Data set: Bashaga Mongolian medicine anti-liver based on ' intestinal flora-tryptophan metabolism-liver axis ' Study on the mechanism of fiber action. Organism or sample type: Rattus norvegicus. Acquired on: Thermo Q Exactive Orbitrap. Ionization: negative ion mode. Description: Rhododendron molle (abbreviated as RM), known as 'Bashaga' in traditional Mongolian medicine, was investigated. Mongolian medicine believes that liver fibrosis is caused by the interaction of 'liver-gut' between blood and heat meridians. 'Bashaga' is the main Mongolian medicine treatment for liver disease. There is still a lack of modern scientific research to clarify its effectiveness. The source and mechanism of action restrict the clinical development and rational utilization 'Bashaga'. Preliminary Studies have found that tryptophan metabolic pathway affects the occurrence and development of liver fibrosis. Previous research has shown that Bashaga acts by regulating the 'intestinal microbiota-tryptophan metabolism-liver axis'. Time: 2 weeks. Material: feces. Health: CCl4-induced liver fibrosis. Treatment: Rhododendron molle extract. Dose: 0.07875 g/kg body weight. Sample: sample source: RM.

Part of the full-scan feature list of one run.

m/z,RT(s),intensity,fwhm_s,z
194.9050,696,1.5e5,11,-
235.8195,696,1.4e5,24,-
691.3876,696,1.3e5,9,-
295.2276,696,1.1e5,6,-
461.3608,696,1.0e5,11,-
227.9060,696,8.2e4,17,-
157.9695,696,6.3e4,6,-
245.0026,696,5.5e4,11,-
457.3283,698,4.0e5,15,1
160.0240,698,3.1e5,32,-
134.8883,698,1.9e5,39,-
155.8645,698,1.6e5,21,-
150.8884,698,1.2e5,43,-
491.3123,698,1.1e5,13,-
462.3199,698,1.1e5,6,-
118.8983,698,1.1e5,15,-
231.9312,698,1.0e5,17,-
194.8548,698,1.0e5,26,-
160.9344,698,1.0e5,9,-
186.9104,698,8.5e4,24,-
171.8305,698,8.5e4,13,-
204.9313,698,8.2e4,43,-
158.9380,698,7.9e4,24,-
232.8250,698,5.4e4,49,-
314.8346,698,3.6e4,45,-
118.9256,700,4.6e5,54,-
353.1638,700,4.2e5,9,-
115.9237,700,3.7e5,90,-
146.9206,700,3.2e5,21,-
115.9228,700,3.0e5,39,-
115.9155,700,3.0e5,51,-
507.3145,700,2.9e5,26,1
411.3841,700,2.6e5,30,1
600.5205,700,2.5e5,13,1
133.9224,700,2.4e5,82,-
264.9445,700,2.1e5,34,-
569.2855,700,1.7e5,11,-
153.8675,700,1.6e5,24,-
115.9249,700,1.5e5,41,-
216.9440,700,1.4e5,9,-
